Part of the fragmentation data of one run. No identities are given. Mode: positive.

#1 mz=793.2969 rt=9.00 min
strong (>30%): 793.302 790.290 782.288
medium (5-30%): 790.540 782.546 768.035 789.784 782.037 790.034 789.908 768.277 768.523 409.255 789.531 790.776 790.105 791.135 778.783

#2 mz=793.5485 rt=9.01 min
strong (>30%): 793.547 790.540 782.289 790.039 790.289
medium (5-30%): 782.036 789.791 782.542 778.782 779.037 790.792 753.023 768.025 779.289 467.307 782.782 753.771 791.037

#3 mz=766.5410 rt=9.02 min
strong (>30%): 685.439 686.438
medium (5-30%): 764.774 764.516 102.091 765.018 415.931 687.438 493.322 724.750 728.251 750.510 612.414 474.307 409.255 670.447 583.396 747.012

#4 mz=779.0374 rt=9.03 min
strong (>30%): 779.035 767.777 776.026 775.779 768.030 767.530 775.521
medium (5-30%): 776.278 467.301 776.928 761.524 768.286 735.743 761.272 641.936 493.323 583.384 473.974

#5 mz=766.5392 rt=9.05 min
strong (>30%): 685.440 686.441 764.772
medium (5-30%): 765.023 764.524 687.442 641.942 409.261 750.260 763.501 699.477 724.745 583.386 612.421 764.274 735.508 746.758 728.997

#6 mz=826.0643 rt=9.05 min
strong (>30%): 782.289 782.541 782.041 826.065 782.793 822.566 811.561
medium (5-30%): 767.776 768.025 822.319 783.039 811.813 811.311 783.535 822.817 783.277 778.782 823.319

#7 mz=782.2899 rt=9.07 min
strong (>30%): 782.289 767.778
medium (5-30%): 768.029 778.784 779.035 768.280 767.526 779.285 779.529 778.538 768.527
weak (<5%): 780.528 779.784 496.328 779.912 757.523 765.014 467.300

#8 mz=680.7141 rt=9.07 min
strong (>30%): 680.713 677.458 677.214
medium (5-30%): 666.211 665.946 519.260 677.703 607.392 663.461 551.327 666.455 495.263 186.971 677.969 664.465 520.254 583.393 268.978

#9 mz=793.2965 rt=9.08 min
strong (>30%): 793.297 790.291
medium (5-30%): 790.541 782.042 779.039 790.037 782.290 778.790 768.034 772.529 790.788 753.262 753.765 750.264 779.292 767.778 768.289 791.031

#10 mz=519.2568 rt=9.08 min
strong (>30%): 519.256
medium (5-30%): 123.084 104.956 517.468 186.971 444.377
weak (<5%): 446.397 378.326 184.865 517.375 176.036 380.342 437.217 517.217 357.138 120.951

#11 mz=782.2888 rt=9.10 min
strong (>30%): 782.288
medium (5-30%): 767.777 768.027 767.524 779.034 778.783 768.280 779.285 768.528 779.534 778.537
weak (<5%): 768.783 761.263 728.496 641.430 779.925 779.775 761.515

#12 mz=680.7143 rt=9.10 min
strong (>30%): 680.711 677.210 677.463 519.258
medium (5-30%): 666.454 665.951 186.968 677.703 666.704 666.198 676.963 663.452 104.955 677.966 607.382 520.261 172.953 608.389

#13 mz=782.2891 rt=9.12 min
strong (>30%): 782.289
medium (5-30%): 767.777 768.028 778.785 779.033 768.281 767.525 779.292 768.531 779.537 778.538
weak (<5%): 779.716 768.774 779.788 778.700 735.749 735.490 739.504

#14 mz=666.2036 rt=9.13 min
strong (>30%): 666.202
medium (5-30%): 519.255
weak (<5%): 186.969 467.307 176.986 104.956 520.256 184.866 583.895 496.323 268.981 228.959 583.385 621.419 254.963 525.342 176.040 172.953

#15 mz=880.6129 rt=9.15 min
strong (>30%): 880.611
weak (<5%): 878.102 877.604 877.348 861.263 877.850 878.589 840.581 862.837 796.798 554.366 878.348 863.098 782.532 863.583 837.577 860.932 583.389

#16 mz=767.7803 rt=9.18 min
strong (>30%): 767.779
medium (5-30%): 685.439 764.771 686.439 765.023
weak (<5%): 764.519 750.258 765.268 102.091 728.497 765.521 641.939 519.256 764.342 728.742 496.329 724.735 753.768

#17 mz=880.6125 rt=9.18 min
strong (>30%): 880.612
weak (<5%): 878.095 861.258 840.825 877.851 877.599 863.336 767.789 861.594 583.385 796.794 841.814 841.079 860.932 768.278 842.070 467.302 878.343

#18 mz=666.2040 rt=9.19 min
strong (>30%): 666.203
medium (5-30%): 519.260 520.267
weak (<5%): 552.329 284.801 104.954 266.878 409.263 184.864 641.435 435.273 196.969 228.963 447.293 496.825 525.849 496.334 254.967

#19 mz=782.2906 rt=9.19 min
strong (>30%): 782.288
medium (5-30%): 767.780 778.788 768.027 779.033 779.287 768.279 767.528 768.528 778.534 779.535 768.776
weak (<5%): 779.925 670.460 496.824 778.703 409.262 699.473

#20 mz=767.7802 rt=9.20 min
strong (>30%): 767.780
medium (5-30%): 685.440 764.771 750.509
weak (<5%): 686.437 765.019 724.743 765.276 764.515 496.326 724.997 750.002 728.009 728.505 765.513 728.241 438.277 753.518

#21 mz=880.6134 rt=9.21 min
strong (>30%): 880.612
weak (<5%): 840.825 877.594 878.847 878.101 877.845 861.610 844.588 583.389 825.823 841.825 438.275 866.605 845.590 380.237 877.348 878.355 840.575

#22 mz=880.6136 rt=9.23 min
strong (>30%): 880.612
weak (<5%): 877.843 244.932 863.583 268.981 797.548 877.091 878.100 796.796 797.306 877.613 438.277 583.391 823.234 863.346 838.069 863.090 641.940

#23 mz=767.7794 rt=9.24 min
strong (>30%): 767.780
medium (5-30%): 685.435 519.260 686.443 765.304 765.023 728.246 687.442 102.090 716.088 184.865
weak (<5%): 172.954 732.671 228.959

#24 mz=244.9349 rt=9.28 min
strong (>30%): 124.054
medium (5-30%): 148.057 80.907 107.025 125.056 165.086 83.020
weak (<5%): 82.905 104.956 184.865

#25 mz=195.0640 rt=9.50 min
strong (>30%): 132.927 150.940 138.035
medium (5-30%): 72.895 142.924 70.915 90.909 195.063 168.953 155.945 110.036 111.949 114.914 130.931 149.943 173.959 123.009 131.930

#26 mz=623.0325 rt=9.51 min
strong (>30%): 540.004 623.031 477.984
medium (5-30%): 558.015 455.982 475.988 393.961 415.966 331.942 413.969 351.948 541.007 289.928 457.977 353.943 125.958
weak (<5%): 373.956 478.983

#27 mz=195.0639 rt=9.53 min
strong (>30%): 132.927 150.940 72.895 138.036
medium (5-30%): 142.923 70.915 168.953 114.913 155.946 111.950 90.909 173.958 116.938 130.931 148.942 110.036 195.063
weak (<5%): 123.009

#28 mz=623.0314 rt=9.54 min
strong (>30%): 540.004 623.031 477.985 558.015
medium (5-30%): 475.990 393.961 455.982 413.970 415.964 331.941 541.005 351.949 289.929 287.932 457.977 353.942 290.913 395.956

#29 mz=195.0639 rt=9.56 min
strong (>30%): 132.927 150.940 72.895
medium (5-30%): 138.035 142.924 70.915 114.914 155.945 111.950 168.953 90.909 173.958 148.944 195.064 130.931 110.035 116.938
weak (<5%): 123.010

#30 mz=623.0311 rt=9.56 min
strong (>30%): 540.003 623.031 477.984 558.013
medium (5-30%): 393.962 475.988 455.982 413.969 415.964 331.940 541.007 351.949 289.928 457.978 373.955 353.943 291.923
weak (<5%): 269.919

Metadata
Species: Paenibacillus
Instrument: impact HD
Material: bacterial culture extract
Time: 96 h
Medium: Nutrient Broth
Treatment: coffee extract
Title: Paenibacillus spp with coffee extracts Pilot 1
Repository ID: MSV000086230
